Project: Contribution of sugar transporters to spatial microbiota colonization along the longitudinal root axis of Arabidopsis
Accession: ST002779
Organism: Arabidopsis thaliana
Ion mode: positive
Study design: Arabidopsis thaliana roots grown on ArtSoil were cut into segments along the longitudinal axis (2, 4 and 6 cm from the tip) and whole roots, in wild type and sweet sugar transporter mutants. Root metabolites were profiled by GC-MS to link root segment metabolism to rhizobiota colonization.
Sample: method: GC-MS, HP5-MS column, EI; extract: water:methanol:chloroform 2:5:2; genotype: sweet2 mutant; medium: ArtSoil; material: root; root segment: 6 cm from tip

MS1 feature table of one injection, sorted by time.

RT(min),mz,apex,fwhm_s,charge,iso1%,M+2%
12.34,243.1,2.1e3,2,-,-,-
12.34,202.0,3.7e3,1,-,-,-
12.34,204.1,8.0e3,2,-,-,-
12.34,89.0,2.4e3,3,-,-,-
12.35,333.1,3.9e3,1,-,-,-
12.35,205.0,2.2e3,2,-,-,-
12.35,174.1,1.7e4,2,1,18,9
12.35,197.0,3.6e3,2,-,-,-
12.37,377.2,5.4e3,2,1,24,8
12.37,285.0,2.3e3,2,-,-,-
12.37,397.2,6.6e3,2,1,32,13
12.38,117.0,1.5e4,2,-,-,-
12.38,132.0,6.4e3,2,-,-,-
12.38,226.0,2.6e3,2,-,-,-
12.39,257.2,1.7e4,2,1,22,11
12.39,129.0,7.2e3,2,-,-,-
12.39,145.0,3.2e3,2,-,-,-
12.41,211.0,2.7e3,3,-,-,-
12.44,214.1,6.3e3,2,1,26,-
12.46,189.0,3.5e3,2,-,-,-
12.46,295.0,2.2e3,4,-,-,-
12.47,341.0,4.3e3,4,1,37,22
12.47,591.2,2.7e3,2,1,59,-
12.48,326.1,2.3e3,2,-,-,-
12.48,271.0,4.6e3,1,1,22,16
12.50,359.0,3.2e3,2,1,27,-
12.50,415.1,1.4e4,2,1,39,29
12.50,267.0,1.2e4,2,1,31,19
12.50,326.9,1.1e4,2,1,30,24
12.50,207.0,9.7e3,4,-,-,-
12.50,399.0,4.0e3,2,1,41,-
12.50,324.9,3.8e3,2,-,-,-
12.50,205.0,3.5e3,2,-,-,-
12.50,339.0,3.3e3,2,-,-,-
12.50,191.0,3.1e3,4,-,-,-
12.50,208.0,2.6e3,3,-,-,-
12.50,248.9,2.1e3,2,-,-,-
12.50,384.9,5.5e3,2,1,34,-
12.50,245.1,4.6e3,2,-,-,-
12.50,489.1,3.2e3,2,-,-,-
12.50,265.0,2.8e3,2,1,30,-
12.50,145.0,2.1e3,3,-,-,-
12.51,193.0,2.2e3,3,-,-,-
12.51,146.1,2.5e3,3,-,-,-
12.54,105.0,2.3e3,4,-,-,-
12.55,217.1,4.7e3,2,-,-,-
12.55,243.1,2.9e3,2,-,-,-
12.63,307.1,4.5e3,2,1,32,-
12.66,171.0,2.8e3,3,-,-,-
12.66,342.1,2.2e3,2,1,35,-
12.66,146.1,5.8e3,3,-,-,-
12.67,102.0,4.9e3,2,-,-,-
12.67,119.0,2.6e3,2,-,-,-
12.67,115.1,1.4e4,2,-,-,-
12.67,333.1,1.4e4,1,1,32,24
12.67,215.1,1.4e4,2,-,-,-
12.67,348.2,1.2e4,2,1,31,18
12.67,243.1,1.1e4,2,-,-,-
12.67,72.1,1.1e4,2,-,-,-
12.67,118.1,1.0e4,2,-,-,-
12.67,216.1,9.4e3,2,-,-,-
12.67,114.1,9.4e3,2,-,-,-
12.67,204.1,9.3e3,2,-,-,-
12.67,128.0,8.6e3,2,-,-,-
12.67,203.1,8.6e3,2,-,-,-
12.67,259.1,8.1e3,2,-,-,-
12.67,172.1,7.8e3,2,-,-,-
12.67,144.0,7.0e3,2,-,-,-
12.67,316.1,5.9e3,2,1,29,20
12.67,129.0,5.7e3,3,-,-,-
12.67,244.1,5.2e3,2,-,-,-
12.67,169.0,5.1e3,2,-,-,-
12.67,174.0,4.7e3,2,-,-,-
12.67,191.1,4.3e3,2,-,-,-
12.67,125.0,3.7e3,2,-,-,-
12.67,242.1,3.3e3,1,-,-,-
12.67,98.0,3.3e3,2,-,-,-
12.67,61.0,3.2e3,2,-,-,-
12.67,199.0,2.9e3,3,-,-,-
12.67,229.1,2.8e3,2,-,-,-
12.67,158.0,2.6e3,2,-,-,-
12.67,90.0,2.3e3,2,-,-,-
12.67,170.0,2.3e3,2,-,-,-
12.67,262.1,2.1e3,2,-,-,-
12.67,217.1,1.6e4,2,-,-,-
12.67,214.1,6.4e3,2,-,-,-
12.67,101.0,5.2e3,2,-,-,-
12.67,245.1,4.7e3,3,-,-,-
12.67,205.0,3.8e3,3,-,-,-
12.67,84.0,3.8e3,2,-,-,-
12.67,305.1,3.6e3,2,-,-,-
12.67,70.0,3.5e3,2,-,-,-
12.67,246.0,3.3e3,2,-,-,-
12.67,260.1,3.3e3,2,-,-,-
12.67,86.0,3.1e3,2,-,-,-
12.67,206.0,2.5e3,1,-,-,-
12.67,408.2,2.4e3,2,1,38,26
12.67,173.0,2.2e3,2,-,-,-
12.67,154.0,2.2e3,2,-,-,-
12.68,103.0,1.1e4,3,1,15,-
12.68,221.0,4.2e3,5,-,-,-
12.68,271.0,5.9e3,2,1,27,24
12.68,307.1,4.3e3,2,1,29,-
12.68,336.1,2.4e3,2,-,-,-
12.75,174.1,4.9e3,2,1,22,-
12.79,197.1,2.8e3,2,-,-,-
12.82,277.1,3.2e3,2,1,31,-
12.82,103.0,1.7e4,2,1,12,-
12.82,307.1,1.3e4,2,1,30,13
12.82,205.1,3.7e3,2,-,-,-
12.83,217.1,1.8e4,3,-,-,-
12.83,160.0,2.6e3,2,-,-,-
12.83,187.1,4.7e3,2,-,-,-
12.83,189.0,4.7e3,3,-,-,-
12.83,303.1,3.7e3,2,1,25,20
12.83,139.0,2.5e3,3,-,-,-
12.83,169.1,3.4e3,2,-,-,-
12.84,416.2,2.9e3,1,1,44,24
12.84,204.1,5.1e3,3,-,-,-
12.86,158.0,4.8e3,2,-,-,-
12.86,275.1,3.0e3,2,-,-,-
12.86,230.1,2.7e3,2,-,-,-
12.86,172.1,2.2e3,2,-,-,-
12.86,84.0,7.4e3,2,-,-,-
12.86,157.1,7.2e3,2,-,-,-
12.86,83.0,6.1e3,2,-,-,-
12.86,90.0,5.3e3,2,-,-,-
12.86,258.0,2.1e3,2,-,-,-
12.86,229.1,4.7e3,2,-,-,-
12.86,289.2,3.6e3,1,-,-,-
12.87,243.1,4.4e3,2,-,-,-
12.87,220.0,3.2e3,2,-,-,-
12.90,166.0,5.8e3,2,-,-,-
12.90,181.0,3.8e3,2,-,-,-
12.90,224.0,3.7e3,2,-,-,-
12.90,240.0,2.4e3,2,-,-,-
12.90,116.0,1.4e4,2,-,-,-
12.90,85.1,8.8e3,2,-,-,-
12.90,109.0,4.7e3,2,-,-,-
12.90,255.1,3.5e3,2,-,-,-
12.90,98.0,3.3e3,2,-,-,-
12.90,128.1,1.6e4,2,-,-,-
12.90,232.1,6.7e3,2,-,-,-
12.90,183.1,4.4e3,2,-,-,-
12.90,216.1,3.6e3,2,-,-,-
12.90,211.0,3.5e3,1,1,26,-
12.90,188.0,3.3e3,2,-,-,-
12.90,144.0,2.8e3,3,-,-,-
12.90,316.1,2.4e3,2,-,-,-
12.90,239.1,2.4e3,2,-,-,-
12.90,86.0,2.2e3,2,-,-,-
12.90,114.0,2.2e3,2,-,-,-
12.91,233.1,2.7e3,2,-,-,-
12.91,117.0,5.8e3,3,-,-,-
12.91,190.0,2.6e3,2,-,-,-
12.91,273.1,3.6e3,2,-,-,-
12.91,185.0,2.1e3,3,-,-,-
12.92,306.1,1.4e4,1,1,31,17
12.92,288.1,1.1e4,1,1,25,12
12.92,217.1,1.1e4,2,-,-,-
12.92,103.0,1.1e4,2,-,-,-
12.92,221.1,9.7e3,2,1,23,11
12.92,145.0,6.1e3,2,-,-,-
12.92,218.1,4.8e3,5,-,-,-
12.92,243.0,3.9e3,2,-,-,-
12.92,261.1,3.3e3,2,-,-,-
12.92,219.1,3.1e3,2,-,-,-
12.92,171.0,2.7e3,3,-,-,-
12.92,245.0,2.6e3,2,-,-,-
12.92,231.1,5.9e3,2,-,-,-
12.92,165.0,3.9e3,2,-,-,-
12.92,101.0,3.7e3,2,-,-,-
12.92,259.0,3.6e3,2,1,30,-
12.92,205.1,2.7e3,2,-,-,-
12.92,203.0,2.2e3,2,-,-,-
12.92,244.1,2.1e3,2,-,-,-
12.92,275.1,8.3e3,2,1,27,-
12.95,322.1,2.1e3,3,-,-,-
12.96,96.0,2.5e3,3,-,-,-
12.96,109.1,2.9e3,2,-,-,-
12.96,95.0,2.3e3,3,-,-,-
12.96,160.0,7.2e3,2,-,-,-
12.96,123.1,4.3e3,2,-,-,-
12.96,137.1,4.3e3,2,-,-,-
12.96,83.0,4.2e3,3,-,-,-
12.96,179.1,3.7e3,2,-,-,-
12.96,180.1,3.3e3,2,-,-,-
12.96,82.0,3.2e3,2,-,-,-
12.96,81.0,2.9e3,3,-,-,-
12.96,125.1,2.1e3,2,-,-,-
12.97,102.1,7.0e3,2,-,-,-
12.97,189.1,4.2e3,2,-,-,-
12.97,321.1,3.6e3,2,-,-,-
12.97,111.1,3.3e3,2,-,-,-
12.97,259.1,3.0e3,3,-,-,-
12.97,232.1,2.7e3,2,-,-,-
12.97,138.1,2.3e3,2,-,-,-
12.97,362.2,7.8e3,1,1,33,13
12.97,230.1,7.3e3,2,-,-,-
12.97,128.0,5.5e3,2,-,-,-
12.97,258.1,3.9e3,2,-,-,-
12.97,146.1,3.5e3,13,-,-,-
12.97,245.0,2.8e3,3,-,-,-
12.97,257.1,2.4e3,3,-,-,-
12.97,144.0,2.7e3,2,-,-,-
12.98,204.0,3.3e3,3,-,-,-
12.99,345.1,4.7e3,2,1,29,28
12.99,255.1,4.4e3,2,1,27,-
13.01,319.1,2.5e3,3,-,-,-
13.01,307.1,2.6e3,2,-,-,-
13.02,86.0,3.4e3,2,-,-,-
13.02,113.0,8.5e3,2,-,-,-
13.02,114.1,5.4e3,2,-,-,-
13.02,98.0,2.7e3,2,-,-,-
13.03,272.1,3.0e3,4,-,-,-
13.03,203.1,4.3e3,2,-,-,-
13.03,89.0,2.7e3,2,-,-,-
13.03,174.0,2.4e3,2,-,-,-
13.04,117.0,1.7e4,2,1,17,18
13.04,131.0,1.6e4,2,-,-,-
13.04,143.0,1.6e4,2,1,17,24
13.04,161.0,1.4e4,1,1,16,23
13.04,101.0,1.1e4,2,-,-,-
13.04,155.0,1.0e4,2,-,-,-
13.04,142.0,8.8e3,1,-,-,-
13.04,116.0,8.1e3,2,-,-,-
13.04,245.1,6.8e3,1,1,29,21
13.04,81.0,6.6e3,2,-,-,-
13.04,231.1,5.2e3,1,-,-,-
13.04,177.0,5.2e3,1,1,20,-
13.04,169.0,4.5e3,2,-,-,-
13.04,305.1,4.2e3,1,-,-,-
13.04,159.0,4.1e3,2,-,-,-
13.04,135.0,3.8e3,2,-,-,-
13.04,199.0,3.6e3,2,-,-,-
13.04,85.0,3.3e3,2,-,-,-
13.04,215.1,2.9e3,2,-,-,-
13.04,99.0,2.7e3,2,-,-,-
13.04,173.0,2.6e3,1,-,-,-
13.04,230.0,2.2e3,2,-,-,-
13.04,259.1,2.1e3,2,-,-,-
13.04,171.1,9.1e3,2,-,-,-
13.04,317.1,8.0e3,1,1,31,-
13.04,72.1,7.4e3,3,-,-,-
13.04,244.1,6.6e3,2,-,-,-
13.04,332.2,5.6e3,1,-,-,-
13.04,115.0,5.3e3,2,-,-,-
13.04,273.1,4.6e3,2,1,30,23
13.04,183.0,3.9e3,1,-,-,-
13.04,170.0,3.4e3,2,-,-,-
13.04,175.0,2.2e3,2,-,-,-
13.04,71.0,2.2e3,3,-,-,-
13.04,150.0,2.2e3,2,-,-,-
13.04,172.0,2.1e3,2,-,-,-
13.05,128.0,7.7e3,2,-,-,-
13.05,362.1,2.6e3,2,-,-,-
13.06,70.0,3.2e3,4,-,-,-
13.06,242.1,7.1e3,3,-,-,-
13.07,208.0,3.1e3,2,-,-,-
13.07,355.1,2.3e3,2,-,-,-
13.07,326.9,2.1e3,2,-,-,-
13.08,207.0,1.2e4,2,-,-,-
13.08,295.1,9.2e3,2,-,-,-
13.08,281.0,7.1e3,2,1,31,20
13.08,296.1,3.5e3,2,-,-,-
13.08,369.1,4.3e3,2,1,34,26
13.08,341.0,4.0e3,2,1,37,29
13.08,319.1,2.4e3,2,1,28,-
13.09,157.0,5.6e3,2,-,-,-
13.09,269.1,2.1e3,2,-,-,-
13.10,217.1,1.2e4,2,-,-,-
13.10,191.0,8.8e3,2,1,22,-
13.13,197.1,4.5e3,6,-,-,-
13.18,416.1,4.8e3,1,1,39,22
13.22,299.0,3.0e3,2,1,22,-
13.23,314.1,2.1e3,2,-,-,-
13.25,190.1,1.7e4,2,-,-,-
13.25,139.0,1.0e4,2,-,-,-
13.25,304.1,9.6e3,2,-,-,-
13.25,244.1,6.6e3,2,-,-,-
13.25,202.0,5.9e3,2,-,-,-
13.25,135.0,3.7e3,3,-,-,-
13.25,163.0,3.3e3,2,-,-,-
13.25,84.0,2.9e3,3,-,-,-
13.25,257.0,2.8e3,2,-,-,-
13.25,331.1,2.8e3,2,-,-,-
13.25,271.1,2.7e3,2,-,-,-
13.25,83.0,2.2e3,3,-,-,-
13.26,243.1,1.9e4,2,-,-,-
13.26,344.2,1.4e4,2,-,-,-
13.26,211.1,1.1e4,2,-,-,-
13.26,345.2,1.0e4,2,-,-,-
13.26,329.1,9.8e3,2,-,-,-
13.26,113.0,9.7e3,2,-,-,-
13.26,72.1,9.4e3,2,-,-,-
13.26,230.1,8.8e3,2,-,-,-
13.26,301.1,8.0e3,2,1,30,23
13.26,158.0,7.6e3,2,-,-,-
13.26,291.1,7.2e3,2,-,-,-
13.26,245.1,6.8e3,2,-,-,-
13.26,419.2,6.7e3,2,-,-,-
13.26,306.1,6.6e3,2,-,-,-
13.26,140.0,6.5e3,2,-,-,-
13.26,305.1,6.5e3,2,-,-,-
13.26,200.1,6.2e3,2,-,-,-
13.26,346.2,5.8e3,2,-,-,-
13.26,214.0,4.8e3,2,-,-,-
13.26,112.0,4.8e3,2,-,-,-
13.26,255.1,4.6e3,2,-,-,-
13.26,330.1,4.2e3,2,-,-,-
13.26,260.1,3.8e3,2,-,-,-
13.26,231.1,3.7e3,2,-,-,-
13.26,288.1,3.7e3,2,-,-,-
13.26,212.1,3.4e3,2,-,-,-
13.26,420.2,3.3e3,2,1,45,-
13.26,173.0,3.2e3,2,-,-,-
13.26,246.1,3.2e3,2,-,-,-
13.26,215.0,3.1e3,2,-,-,-
13.26,292.1,2.6e3,2,-,-,-
13.26,85.0,2.2e3,3,-,-,-
13.26,213.1,2.1e3,3,-,-,-
13.26,332.2,1.8e4,2,1,36,19
13.26,115.0,1.0e4,2,-,-,-
13.26,114.0,9.4e3,2,-,-,-
13.26,221.1,9.0e3,2,-,-,-
13.26,132.0,7.0e3,2,-,-,-
13.26,145.1,6.8e3,2,-,-,-
13.26,422.2,6.4e3,2,1,43,22
13.26,434.2,5.9e3,1,1,42,25
13.26,175.0,5.3e3,3,-,-,-
13.26,87.0,5.1e3,3,-,-,-
13.26,119.0,4.6e3,3,-,-,-
13.26,161.0,4.5e3,2,-,-,-
13.26,86.0,3.4e3,3,-,-,-
13.26,201.0,3.2e3,2,-,-,-
13.26,347.1,3.1e3,2,1,20,13
13.26,395.1,2.7e3,2,1,43,21
13.26,177.0,2.7e3,2,-,-,-
13.26,222.0,2.5e3,2,-,-,-
13.26,118.1,1.5e4,2,-,-,-
13.26,143.0,9.1e3,2,-,-,-
13.26,88.0,7.0e3,2,-,-,-
13.26,90.0,6.0e3,2,-,-,-
13.26,170.1,5.1e3,2,-,-,-
13.26,159.1,5.0e3,3,-,-,-
13.26,141.0,2.9e3,3,-,-,-
13.26,80.0,2.8e3,4,-,-,-
13.26,98.0,2.8e3,3,-,-,-
13.27,78.0,1.4e4,4,-,-,-
13.27,93.1,1.2e4,2,-,-,-
13.27,91.1,1.1e4,2,-,-,-
13.27,142.0,9.1e3,2,-,-,-
13.27,144.0,5.8e3,2,-,-,-
13.27,62.0,5.6e3,2,-,-,-
13.27,64.0,4.9e3,2,-,-,-
13.27,65.0,2.9e3,2,-,-,-
13.27,185.1,1.4e4,2,-,-,-
13.27,153.0,1.1e4,2,-,-,-
13.27,160.0,1.0e4,3,-,-,-
13.27,63.0,9.7e3,2,-,-,-
13.27,99.0,5.6e3,2,-,-,-
13.27,61.0,3.2e3,3,-,-,-
13.28,174.1,1.4e4,2,-,-,-
13.31,257.1,3.3e3,2,-,-,-
13.37,271.2,3.0e3,2,1,30,15
13.38,295.1,7.7e3,2,1,28,14
13.40,305.1,3.4e3,2,-,-,-
13.42,205.1,8.8e3,2,1,21,-
13.42,217.1,6.9e3,3,-,-,-
13.42,394.1,2.7e3,2,-,-,-
13.42,189.0,2.1e3,3,-,-,-
13.42,191.0,3.0e3,3,-,-,-
13.43,161.1,5.4e3,2,1,15,-
13.43,101.0,4.1e3,3,-,-,-
13.43,104.0,2.1e3,3,-,-,-
13.43,116.0,1.1e4,2,-,-,-
13.46,297.0,2.7e3,2,1,22,-
13.49,349.2,4.1e3,2,1,32,16
13.49,259.1,5.1e3,3,1,27,15
13.51,99.0,5.8e3,2,-,-,-
13.51,198.0,3.6e3,2,-,-,-
13.51,214.1,2.4e3,2,-,-,-
13.51,242.1,2.1e3,3,-,-,-
13.51,341.1,1.3e4,2,1,26,-
13.51,226.0,2.2e3,2,-,-,-
13.51,307.1,1.4e4,2,1,31,15
13.52,319.1,1.1e4,2,1,36,19
13.52,189.0,1.1e4,2,-,-,-
13.52,511.2,3.2e3,2,1,49,-
13.52,306.1,3.1e3,2,-,-,-
13.52,322.1,2.7e3,2,1,36,22
13.52,421.1,2.2e3,2,1,36,-
13.52,305.1,5.0e3,2,-,-,-
13.52,393.2,4.8e3,2,-,-,-
13.52,277.1,3.5e3,2,-,-,-
13.52,394.2,1.2e4,2,1,43,25
13.53,266.0,2.7e3,1,-,-,-
13.53,370.1,6.8e3,2,1,32,15
13.53,387.1,3.7e3,1,1,40,-
13.53,328.1,3.1e3,2,-,-,-
